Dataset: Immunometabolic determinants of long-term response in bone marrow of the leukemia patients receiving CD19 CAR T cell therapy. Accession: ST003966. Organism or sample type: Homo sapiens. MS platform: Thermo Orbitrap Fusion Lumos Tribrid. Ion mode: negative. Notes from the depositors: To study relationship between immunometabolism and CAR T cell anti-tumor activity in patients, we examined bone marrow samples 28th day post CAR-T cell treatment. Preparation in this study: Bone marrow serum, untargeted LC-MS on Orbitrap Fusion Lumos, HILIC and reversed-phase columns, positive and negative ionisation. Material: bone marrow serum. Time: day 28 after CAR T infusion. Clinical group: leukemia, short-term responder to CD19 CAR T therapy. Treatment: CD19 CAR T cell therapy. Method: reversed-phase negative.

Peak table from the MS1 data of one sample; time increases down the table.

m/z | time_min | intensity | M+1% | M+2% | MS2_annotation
523.7262 | 6.70 | 1.9e6 | 56 | - |
563.2109 | 6.73 | 5.2e6 | 60 | - |
1127.4285 | 6.73 | 1.7e6 | 61 | 23 |
653.2673 | 6.74 | 1.9e7 | 65 | - |
664.2580 | 6.74 | 2.2e6 | 66 | - |
969.3599 | 6.80 | 2.3e6 | 48 | 16 |
283.0822 | 6.86 | 6.7e6 | 15 | 2 |
173.0820 | 6.86 | 1.7e6 | 9 | - | C8H13O4-
759.3687 | 6.88 | 1.6e6 | 42 | 10 | C35H51N8O11-
855.3172 | 6.89 | 2.0e6 | 44 | 12 |
212.0022 | 6.95 | 2.9e6 | 10 | 5 | C8H6NO4S-
482.1017 | 6.95 | 2.3e6 | 23 | - |
255.1350 | 6.95 | 1.5e6 | 15 | 4 | C12H19N2O4-
408.0583 | 6.95 | 1.5e6 | 22 | - |
174.9561 | 6.98 | 2.0e6 | - | - |
230.0129 | 6.99 | 1.6e6 | 7 | - | C8H8NO5S-
422.0741 | 7.01 | 9.1e6 | 22 | 7 |
661.2541 | 7.03 | 3.2e7 | 68 | - |
672.2446 | 7.03 | 3.9e6 | 66 | - |
1323.5127 | 7.03 | 1.8e6 | 67 | 27 |
255.0874 | 7.04 | 3.7e6 | 14 | - | C12H15O6-
392.0631 | 7.09 | 1.0e7 | 20 | 7 |
204.0665 | 7.09 | 9.5e6 | 10 | - |
361.1504 | 7.09 | 1.8e6 | 14 | - |
696.7728 | 7.10 | 3.4e8 | 74 | - |
707.7623 | 7.10 | 3.2e7 | 76 | - |
1394.5493 | 7.10 | 1.2e7 | 87 | 31 |
723.2279 | 7.10 | 7.8e6 | 95 | - |
715.7460 | 7.10 | 4.3e6 | 67 | - |
718.7543 | 7.10 | 3.7e6 | 73 | - |
235.9261 | 7.10 | 3.7e6 | 5 | - |
718.7285 | 7.10 | 3.7e6 | 68 | - |
171.0663 | 7.10 | 3.2e6 | 7 | - | C8H11O4-
727.7357 | 7.10 | 3.0e6 | 83 | - |
734.2191 | 7.10 | 2.7e6 | 81 | - |
1395.0517 | 7.10 | 2.1e6 | 34 | - |
726.7375 | 7.10 | 1.3e6 | 119 | - |
116.9285 | 7.12 | 4.1e6 | - | - |
239.0020 | 7.14 | 1.8e6 | 10 | - | C10H7O5S-
485.1665 | 7.16 | 2.4e6 | 26 | - | C22H29O12-
203.0019 | 7.19 | 1.3e7 | 7 | 5 | C7H7O5S-
392.0631 | 7.20 | 2.4e6 | 21 | 9 |
617.7377 | 7.22 | 4.0e7 | 67 | - |
1236.4803 | 7.22 | 6.4e6 | 66 | 26 |
628.7282 | 7.22 | 4.4e6 | 62 | - |
648.7016 | 7.22 | 1.5e6 | 63 | - |
568.1319 | 7.27 | 1.9e6 | 27 | - |
522.1443 | 7.27 | 1.6e6 | 22 | - |
589.3035 | 7.28 | 1.3e6 | 39 | - |
230.9969 | 7.29 | 5.9e6 | 8 | 4 |
187.0974 | 7.29 | 3.8e6 | 9 | - | C9H15O4-
554.1164 | 7.32 | 1.3e6 | 26 | - |
541.2657 | 7.33 | 1.3e6 | 29 | - | C27H41O11-
187.0070 | 7.36 | 3.9e8 | 8 | 4 | C7H7O4S-
107.0502 | 7.36 | 6.1e6 | 8 | - | C7H7O-
512.1400 | 7.37 | 1.6e7 | 23 | 4 |
397.0035 | 7.37 | 8.4e6 | 16 | 7 | C14H14NaO8S2-
700.1551 | 7.37 | 4.0e6 | 32 | 10 |
254.9945 | 7.38 | 1.3e6 | 11 | 4 |
541.2657 | 7.40 | 4.4e6 | 30 | 7 | C27H41O11-
539.2499 | 7.51 | 3.7e6 | 31 | - | C27H39O11-
380.0975 | 7.54 | 1.0e7 | 17 | - |
540.1349 | 7.54 | 1.5e6 | 25 | - |
157.0419 | 7.54 | 1.4e6 | - | - |
462.1773 | 7.59 | 3.9e6 | 27 | - | C23H28NO9-
512.1398 | 7.62 | 4.1e6 | 24 | - |
174.9561 | 7.65 | 2.1e6 | - | - |
222.0484 | 7.66 | 3.2e6 | 11 | - | C10H6F2N3O-
410.1084 | 7.66 | 2.2e6 | 18 | - |
400.0795 | 7.66 | 1.4e6 | 15 | 30 |
541.2655 | 7.68 | 2.7e6 | 31 | - |
406.0701 | 7.69 | 2.8e6 | 19 | 30 |
201.1132 | 7.69 | 2.5e6 | 11 | - | C10H17O4-
335.0232 | 7.72 | 2.7e6 | 18 | - | C15H11O7S-
539.2499 | 7.72 | 1.7e6 | 28 | - | C27H39O11-
528.1348 | 7.72 | 1.4e6 | 25 | - |
481.2444 | 7.73 | 4.1e6 | 27 | 5 |
226.0180 | 7.74 | 5.6e6 | 9 | 5 |
407.2077 | 7.79 | 2.7e6 | 24 | - | Hydrocortisone, C21H30O5 [M+HCOO]-
519.0967 | 7.82 | 5.7e6 | 26 | - | C24H23O11S-
527.2135 | 7.83 | 2.2e6 | 31 | - | C25H35O12-
583.2564 | 7.84 | 3.0e6 | 36 | - |
364.1027 | 7.91 | 9.0e6 | 17 | - |
199.0071 | 7.94 | 1.5e6 | 7 | - |
415.1976 | 7.96 | 6.2e6 | 21 | - | C20H31O9-
259.0010 | 7.98 | 1.4e6 | - | - |
245.0124 | 8.08 | 3.6e6 | 9 | 5 | C9H9O6S-
613.3599 | 8.19 | 5.4e6 | 34 | 7 | C32H53O11-
242.1763 | 8.20 | 7.3e6 | 14 | - | C13H24NO3-
336.1079 | 8.20 | 5.1e6 | 15 | - |
201.0228 | 8.23 | 2.5e7 | 16 | 4 | C8H9O4S-
383.1535 | 8.23 | 1.6e6 | 21 | - |
223.0071 | 8.25 | 1.1e7 | 11 | 4 | C10H7O4S-
567.3177 | 8.25 | 3.1e6 | 34 | 7 |
143.0503 | 8.25 | 1.5e6 | 10 | - |
245.0489 | 8.26 | 1.0e7 | 12 | 4 | C10H13O5S-
279.0071 | 8.26 | 1.9e6 | 7 | - |
624.3396 | 8.28 | 2.2e6 | 37 | - | C32H50NO11-
511.2912 | 8.29 | 2.2e7 | 30 | 6 | C27H43O9-
579.2789 | 8.29 | 1.5e6 | - | - | C28H44NaO11-
464.3018 | 8.30 | 2.6e7 | 29 | 5 |
532.2894 | 8.30 | 1.6e6 | 27 | - | C27H43NNaO8-
448.3071 | 8.32 | 7.2e6 | 28 | - |
246.9811 | 8.36 | 4.3e6 | 5 | - |
239.0925 | 8.36 | 1.0e7 | 14 | - | C12H15O5-
195.1026 | 8.36 | 1.6e6 | - | - |
224.0619 | 8.37 | 2.3e6 | - | - |
229.1445 | 8.38 | 3.7e6 | 11 | - |
627.3756 | 8.38 | 2.0e6 | 38 | 9 | C33H55O11-
443.1563 | 8.39 | 1.4e6 | - | - | C20H27O11-
417.2134 | 8.40 | 2.3e6 | 21 | - | C20H33O9-
241.1446 | 8.40 | 2.3e6 | - | - |
566.3463 | 8.41 | 5.7e6 | - | - | LPC 18:1, C26H52NO7P [M+HCOO]-
264.9914 | 8.41 | 3.2e6 | 6 | - |
465.2496 | 8.41 | 3.2e6 | 29 | - | Androsterone glucuronide, C25H38O8 [M-H]-
506.3251 | 8.41 | 1.5e6 | 28 | - |
327.0333 | 8.42 | 4.7e6 | 17 | 3 |
392.0998 | 8.45 | 9.6e6 | 17 | - |
296.9980 | 8.46 | 2.9e6 | - | - |
567.3497 | 8.46 | 1.7e6 | - | - |
215.0512 | 8.48 | 1.3e6 | - | - |
581.2407 | 8.50 | 4.1e6 | 38 | - |
509.2755 | 8.51 | 3.6e6 | 32 | - | C27H41O9-
278.9878 | 8.55 | 1.4e6 | - | - |
276.9914 | 8.58 | 1.3e6 | - | - |
480.3097 | 8.59 | 2.3e6 | 26 | - | C23H47NO7P-
541.3342 | 8.59 | 2.0e6 | - | - |
207.1026 | 8.59 | 1.4e6 | - | - | C12H15O3-
556.3253 | 8.65 | 4.1e6 | 28 | 5 |
240.9906 | 8.65 | 2.8e6 | - | - |
193.0870 | 8.65 | 1.4e6 | - | - |
540.3308 | 8.66 | 7.2e6 | - | - |
291.0074 | 8.66 | 1.9e6 | - | - |
243.1602 | 8.68 | 2.0e6 | - | - |
256.9854 | 8.70 | 4.5e6 | - | - |
258.9812 | 8.71 | 1.3e6 | - | - |
591.3192 | 8.73 | 3.9e6 | 37 | - | C33H43N4O6-
253.1445 | 8.74 | 2.0e6 | - | - |
209.1546 | 8.74 | 1.7e6 | - | - |
557.1219 | 8.78 | 2.2e6 | 31 | 32 | C28H26ClO10-
356.9987 | 8.78 | 1.7e6 | - | - |
320.9980 | 8.78 | 1.4e6 | - | - |
300.9919 | 8.79 | 1.3e6 | - | - |
448.3070 | 8.83 | 5.1e7 | 29 | 5 | C26H42NO5-
516.2941 | 8.83 | 3.5e6 | 28 | - | C27H43NNaO7-
323.0136 | 8.83 | 1.9e6 | 12 | - |
548.2316 | 8.83 | 1.4e6 | - | - |
314.9887 | 8.84 | 2.4e6 | - | - |
274.9759 | 8.87 | 2.7e6 | - | - |
379.0009 | 8.92 | 1.4e6 | - | - |
308.9980 | 8.93 | 1.7e6 | - | - |
305.0035 | 8.93 | 1.4e6 | - | - |
448.3070 | 8.94 | 5.6e7 | 29 | 5 | C26H42NO5-
516.2937 | 8.94 | 3.5e6 | 29 | - |
548.2321 | 8.94 | 1.5e6 | - | - |
293.1759 | 8.95 | 5.3e6 | 18 | - |
236.1054 | 8.95 | 1.9e6 | - | - |
514.2843 | 8.96 | 8.0e6 | 29 | - |
207.1390 | 8.96 | 4.5e6 | 16 | - |
393.0116 | 8.96 | 2.4e6 | - | - |
257.1758 | 8.96 | 1.9e6 | - | - |
355.0198 | 8.99 | 1.8e6 | - | - |
247.0000 | 8.99 | 1.6e6 | - | - |
341.0040 | 9.00 | 2.0e6 | - | - |
267.1237 | 9.02 | 4.5e7 | 15 | 2 | C14H19O5-
223.1340 | 9.02 | 5.7e6 | - | - | C13H19O3-
374.2448 | 9.02 | 4.2e6 | - | - |
289.1058 | 9.02 | 2.4e6 | - | - | C14H18NaO5-
420.2508 | 9.02 | 2.0e6 | - | - |
507.2236 | 9.04 | 3.6e6 | 28 | - | C26H35O10-
391.2855 | 9.07 | 2.6e6 | - | - |
376.2258 | 9.09 | 1.8e6 | - | - | C18H35NO5P-
239.1289 | 9.14 | 1.4e6 | - | - | C13H19O4-
355.0005 | 9.20 | 1.3e6 | - | - |
293.1759 | 9.25 | 2.2e6 | - | - | C17H25O4-
194.0822 | 9.27 | 6.2e6 | - | - | C10H12NO3-
554.3466 | 9.40 | 1.8e6 | 33 | - |
311.1689 | 9.45 | 3.2e6 | - | - | C17H27O3S-
391.2854 | 9.48 | 2.0e7 | 27 | - |
437.2914 | 9.48 | 2.6e6 | - | - | C25H41O6-
389.2698 | 9.48 | 2.1e6 | - | - |
459.2733 | 9.48 | 1.9e6 | - | - | C25H40NaO6-
378.2415 | 9.52 | 2.7e6 | 18 | - |
285.2071 | 9.52 | 1.5e6 | - | - |
498.2630 | 9.53 | 1.7e6 | - | - | LPE 20:5, C25H42NO7P [M-H]-
586.3155 | 9.72 | 3.6e6 | 31 | - | LPC 20:5, C28H48NO7P [M+HCOO]-
449.2550 | 9.73 | 4.5e6 | 27 | - |
239.0674 | 9.76 | 5.5e6 | - | - | C10H11N2O5-
311.2231 | 9.77 | 3.9e6 | 19 | - |
476.2786 | 9.78 | 4.4e6 | 24 | - | LPE 18:2, C23H44NO7P [M-H]-
429.3015 | 9.78 | 2.3e6 | - | - |
592.2664 | 9.79 | 1.4e6 | - | - |
524.2784 | 9.80 | 3.0e7 | 30 | 5 | LPE 22:6, C27H44NO7P [M-H]-
512.2996 | 9.80 | 7.0e6 | 28 | 5 | LPC 14:0, C22H46NO7P [M+HCOO]-
452.2788 | 9.80 | 2.2e6 | 25 | - |
562.3153 | 9.82 | 2.5e6 | 31 | - | LPC 18:3, C26H48NO7P [M+HCOO]-
500.2785 | 9.85 | 4.2e7 | 27 | 5 |
568.2659 | 9.85 | 2.0e6 | 36 | - |
453.3226 | 9.85 | 1.9e6 | - | - | C26H45O6-
233.1547 | 9.87 | 2.3e6 | - | - |
556.3257 | 9.87 | 1.8e6 | 30 | - |
476.2784 | 9.89 | 5.3e7 | 26 | 4 | LPE 18:2, C23H44NO7P [M-H]-
544.2662 | 9.89 | 2.4e6 | 26 | - |
221.1547 | 9.90 | 1.8e6 | - | - |
453.3226 | 9.91 | 2.1e6 | - | - | C26H45O6-
526.2942 | 9.96 | 4.3e6 | 29 | - | LPE 22:5, C27H46NO7P [M-H]-
802.5603 | 9.96 | 2.1e6 | 48 | - |
478.2942 | 9.99 | 2.9e6 | 28 | - | C23H45NO7P-
538.3153 | 10.00 | 1.1e7 | 30 | - |
297.2437 | 10.01 | 1.7e6 | - | - |
855.5952 | 10.01 | 1.5e6 | - | - |
612.3314 | 10.05 | 9.1e6 | 35 | 8 | LPC 22:6, C30H50NO7P [M+HCOO]-
552.3100 | 10.05 | 1.9e6 | 34 | - | C29H47NO7P-
804.5764 | 10.08 | 6.9e6 | 50 | - |
830.5921 | 10.08 | 6.2e6 | 48 | - | PC 36:2, C44H84NO8P [M+HCOO]-
745.5518 | 10.08 | 2.2e6 | - | - | SM 34:2;O2, C39H77N2O6P [M+HCOO]-
800.5454 | 10.08 | 2.1e6 | - | - | PC 34:3, C42H78NO8P [M+HCOO]-
828.5737 | 10.08 | 2.0e6 | - | - |
502.2942 | 10.10 | 5.7e6 | 28 | - | LPE 20:3, C25H46NO7P [M-H]-
747.5660 | 10.10 | 2.0e6 | 52 | - |
367.1584 | 10.11 | 2.5e6 | 26 | - |
526.2943 | 10.13 | 3.5e6 | 31 | - | LPE 22:5, C27H46NO7P [M-H]-
588.3312 | 10.15 | 4.5e7 | 32 | 7 | LPC 20:4, C28H50NO7P [M+HCOO]-
528.3098 | 10.15 | 1.0e7 | 29 | 5 | C27H47NO7P-
656.3191 | 10.15 | 1.5e6 | 34 | - | C30H52NNaO11P-
452.2788 | 10.20 | 1.2e7 | 22 | - | LPE 16:0, C21H44NO7P [M-H]-
854.5916 | 10.21 | 2.9e6 | - | - | PC 38:4, C46H84NO8P [M+HCOO]-
850.5607 | 10.22 | 5.5e6 | 51 | - | PC 38:6, C46H80NO8P [M+HCOO]-
478.2942 | 10.22 | 2.2e6 | 31 | - | LPE 18:1, C23H46NO7P [M-H]-
250.1448 | 10.23 | 9.2e6 | 16 | - |
337.1002 | 10.23 | 1.7e6 | - | - |
632.3190 | 10.28 | 2.5e6 | 32 | - | C28H52NNaO11P-
554.3022 | 10.28 | 2.3e6 | 28 | 35 |
489.3588 | 10.28 | 1.9e6 | - | - |
712.2622 | 10.28 | 1.6e6 | - | - |
713.2615 | 10.28 | 1.6e6 | - | - |
564.3308 | 10.29 | 9.8e7 | 31 | 7 |
504.3098 | 10.29 | 2.5e7 | 26 | 5 | C25H47NO7P-
1083.6636 | 10.29 | 3.2e6 | 65 | 19 |
636.2618 | 10.30 | 1.7e6 | 41 | - |
526.3153 | 10.31 | 2.1e6 | 24 | - |
478.2941 | 10.35 | 1.9e7 | 25 | 5 | LPE 18:1, C23H46NO7P [M-H]-
365.2696 | 10.35 | 4.4e6 | 21 | - | C22H37O4-
614.3470 | 10.36 | 1.6e6 | 32 | - | LPC 22:5, C30H52NO7P [M+HCOO]-
311.1689 | 10.39 | 3.4e6 | 18 | - | C17H27O3S-
341.1970 | 10.39 | 2.0e6 | - | - |
249.1496 | 10.39 | 1.7e6 | - | - | C15H21O3-
508.3410 | 10.44 | 5.1e6 | 27 | 6 | C25H51NO7P-
293.1794 | 10.44 | 1.4e6 | - | - | C14H29O4S-
193.9267 | 10.44 | 1.3e6 | - | - |
568.3621 | 10.44 | 2.0e7 | 31 | 6 |
365.2697 | 10.47 | 1.4e6 | 27 | - |
147.9212 | 10.50 | 1.3e6 | - | - |
852.5724 | 10.52 | 1.8e6 | 41 | - |
824.5455 | 10.53 | 1.9e6 | - | - | PC 36:5, C44H78NO8P [M+HCOO]-
365.0949 | 10.55 | 3.7e7 | 24 | 32 |
298.9431 | 10.58 | 6.4e6 | - | - |
297.2073 | 10.58 | 1.8e6 | - | - |
517.3901 | 10.63 | 2.3e6 | 34 | - |
441.3590 | 10.68 | 1.8e6 | - | - |
465.3588 | 10.69 | 3.1e6 | 30 | - |
391.2855 | 10.75 | 2.4e6 | - | - |
590.3470 | 10.76 | 3.9e6 | 32 | 8 | LPC 20:3, C28H52NO7P [M+HCOO]-
431.3171 | 10.76 | 1.3e6 | - | - |
391.2854 | 10.82 | 2.3e6 | - | - |
826.5607 | 10.85 | 6.5e6 | 49 | - | C45H81NO10P-
443.3172 | 10.85 | 1.8e6 | 34 | - |
353.1426 | 10.92 | 1.5e6 | - | - |
511.4005 | 10.93 | 1.7e6 | - | - |
439.3433 | 10.99 | 2.0e6 | 33 | - | C26H47O5-
540.3311 | 11.00 | 1.9e6 | 35 | - |
134.8946 | 11.02 | 1.7e6 | - | - |
379.1581 | 11.03 | 1.0e7 | 27 | - |
359.2076 | 11.03 | 3.3e6 | 25 | - | C18H31O7-
411.3484 | 11.03 | 2.4e6 | - | - |
245.1030 | 11.03 | 1.8e6 | - | - | C11H17O6-
463.3434 | 11.03 | 1.8e6 | 36 | - |
485.3849 | 11.05 | 1.7e6 | - | - |
421.3328 | 11.08 | 1.9e6 | 30 | - |
173.0455 | 11.09 | 4.5e6 | 8 | - | C7H9O5-
279.2328 | 11.09 | 2.7e6 | - | - |
429.1954 | 11.10 | 2.8e6 | 30 | - |
143.0714 | 11.10 | 2.1e6 | - | - |
517.3899 | 11.13 | 2.0e6 | 36 | - |
511.4005 | 11.13 | 1.6e6 | 31 | - | C30H55O6-
445.3328 | 11.14 | 1.3e7 | 29 | - | C28H45O4-
467.3146 | 11.14 | 1.4e6 | - | - |
134.8946 | 11.17 | 1.4e6 | - | - |
433.3328 | 11.17 | 1.3e6 | - | - |
445.3328 | 11.21 | 9.8e6 | 29 | - | C28H45O4-
391.0012 | 11.22 | 2.2e6 | - | - |
537.4163 | 11.23 | 2.0e7 | 35 | - |
559.3982 | 11.23 | 1.8e6 | - | - |
467.3744 | 11.25 | 1.4e7 | 29 | - | C28H51O5-
489.3569 | 11.25 | 1.5e6 | - | - |
539.4317 | 11.26 | 1.2e7 | 36 | - | C32H59O6-
182.9884 | 11.26 | 1.9e6 | - | - | C3HF6O2-
358.9948 | 11.26 | 1.8e6 | - | - |
573.4526 | 11.27 | 2.7e6 | 41 | - |
433.0117 | 11.34 | 1.9e6 | - | - |
351.0077 | 11.34 | 1.5e6 | - | - |
467.3743 | 11.35 | 6.8e6 | 32 | - | C28H51O5-
423.0080 | 11.35 | 2.3e6 | - | - |
497.0244 | 11.35 | 1.7e6 | - | - |
539.4318 | 11.36 | 1.6e7 | 39 | 7 | C32H59O6-
447.3484 | 11.36 | 5.3e6 | 31 | - |
517.3898 | 11.36 | 1.6e6 | - | - |
383.0139 | 11.36 | 1.4e6 | - | - |
561.4138 | 11.36 | 1.3e6 | - | - |
355.1582 | 11.37 | 9.7e6 | 22 | - |
173.0455 | 11.37 | 4.0e6 | - | - | C7H9O5-
134.8946 | 11.37 | 3.2e6 | - | - |
367.0016 | 11.37 | 1.4e6 | - | - |
100.9336 | 11.38 | 1.8e7 | - | - |
144.9235 | 11.38 | 1.3e7 | - | - |
373.0103 | 11.38 | 1.9e6 | - | - |
246.9052 | 11.38 | 1.9e6 | - | - |
244.9082 | 11.38 | 1.8e6 | - | - |
405.0171 | 11.39 | 2.3e6 | - | - |
411.3483 | 11.39 | 1.9e6 | - | - |
339.0073 | 11.39 | 1.4e6 | - | - |
415.0210 | 11.39 | 1.3e6 | - | - |
291.0073 | 11.39 | 1.3e6 | - | - |
401.0050 | 11.40 | 1.9e6 | - | - |
511.4005 | 11.41 | 2.8e6 | 36 | - | C30H55O6-
439.3797 | 11.42 | 1.7e6 | - | - |
133.9236 | 11.42 | 1.4e6 | - | - |
455.0144 | 11.43 | 2.1e6 | - | - |
381.1737 | 11.44 | 2.6e7 | 28 | - |
539.4318 | 11.44 | 1.2e7 | 35 | 6 | C32H59O6-
117.9286 | 11.44 | 5.7e6 | - | - |
265.1478 | 11.44 | 5.6e6 | 14 | - | C12H26O4S [M-H]-
359.2075 | 11.44 | 4.0e6 | 22 | - | C18H31O7-
281.2484 | 11.44 | 3.9e6 | - | - |
473.3638 | 11.44 | 3.5e6 | 30 | - |
591.4635 | 11.44 | 2.9e6 | - | - | C36H63O6-
339.1999 | 11.44 | 2.8e6 | - | - |
449.3640 | 11.44 | 2.7e6 | 31 | - |
498.2897 | 11.44 | 2.7e6 | 34 | - |
114.9341 | 11.44 | 2.3e6 | - | - |
465.0181 | 11.44 | 2.1e6 | - | - |
245.1030 | 11.44 | 2.0e6 | - | - |
469.0298 | 11.44 | 1.9e6 | - | - |
519.4054 | 11.44 | 1.8e6 | 43 | - |
418.9961 | 11.44 | 1.8e6 | - | - |
423.3485 | 11.44 | 1.7e6 | - | - |
473.2823 | 11.44 | 1.6e6 | - | - |
431.0153 | 11.44 | 1.6e6 | - | - |
463.0221 | 11.44 | 1.5e6 | - | - |
646.4278 | 11.44 | 1.5e6 | - | - |
116.9285 | 11.45 | 4.6e7 | - | - |
115.9207 | 11.45 | 1.6e7 | - | - |
132.9234 | 11.45 | 1.1e7 | - | - |
493.3899 | 11.45 | 2.5e6 | 33 | - |
101.9337 | 11.45 | 2.1e6 | - | - |
437.0235 | 11.45 | 2.1e6 | - | - |
145.9236 | 11.45 | 1.7e6 | - | - |
118.9268 | 11.45 | 1.6e6 | - | - |
368.9983 | 11.45 | 1.5e6 | - | - |
399.0082 | 11.45 | 1.5e6 | - | - |
447.0276 | 11.45 | 1.3e6 | - | - |
529.0308 | 11.45 | 1.3e6 | - | - |
323.0136 | 11.46 | 1.4e6 | - | - |
259.0009 | 11.47 | 1.5e6 | - | - |
178.9937 | 11.56 | 2.2e6 | - | - | C4HF6O-
583.2565 | 11.59 | 1.5e7 | 36 | 9 |
605.2390 | 11.59 | 2.2e6 | 37 | - |
457.2267 | 11.63 | 3.1e6 | 36 | - |
425.3641 | 11.65 | 9.3e6 | 28 | - |
447.3473 | 11.65 | 2.9e6 | - | - |
369.1740 | 11.65 | 2.4e6 | 22 | - |
501.3951 | 11.66 | 1.8e6 | 39 | - |
567.4630 | 11.67 | 2.4e6 | 33 | - | C34H63O6-
491.3744 | 11.70 | 1.9e6 | 32 | - |
441.3953 | 11.76 | 1.6e6 | - | - | C27H53O4-
593.4792 | 11.78 | 8.2e6 | 42 | - | C36H65O6-
356.9983 | 11.79 | 2.0e6 | - | - |
573.4526 | 11.79 | 1.5e6 | 34 | - |
495.4056 | 11.88 | 2.8e6 | 34 | - | C30H55O5-
487.0205 | 11.92 | 2.0e6 | - | - |
473.2827 | 11.92 | 1.9e6 | - | - |
134.8946 | 11.92 | 1.5e6 | - | - |
501.0362 | 11.92 | 1.3e6 | - | - |
595.4948 | 12.07 | 1.3e7 | 37 | 8 | C36H67O6-
617.4767 | 12.07 | 1.8e6 | 42 | - | C36H66NaO6-
389.0048 | 12.28 | 1.6e6 | - | - |
575.4682 | 12.44 | 1.6e6 | 36 | - |
481.0123 | 12.55 | 1.7e6 | - | - |
557.4575 | 12.58 | 7.1e6 | 42 | - |
374.9891 | 12.58 | 1.8e6 | - | - |
451.0024 | 12.63 | 2.0e6 | - | - |
439.0023 | 12.63 | 1.8e6 | - | - |
449.0060 | 12.63 | 1.7e6 | - | - |
408.9925 | 12.63 | 1.6e6 | - | - |
463.0024 | 12.63 | 1.3e6 | - | - |
144.9918 | 12.63 | 1.3e6 | - | - |
339.2000 | 12.64 | 2.4e6 | 21 | - |
505.0114 | 12.64 | 2.4e6 | - | - |
473.0048 | 12.64 | 2.2e6 | - | - |
483.0086 | 12.64 | 2.2e6 | - | - |
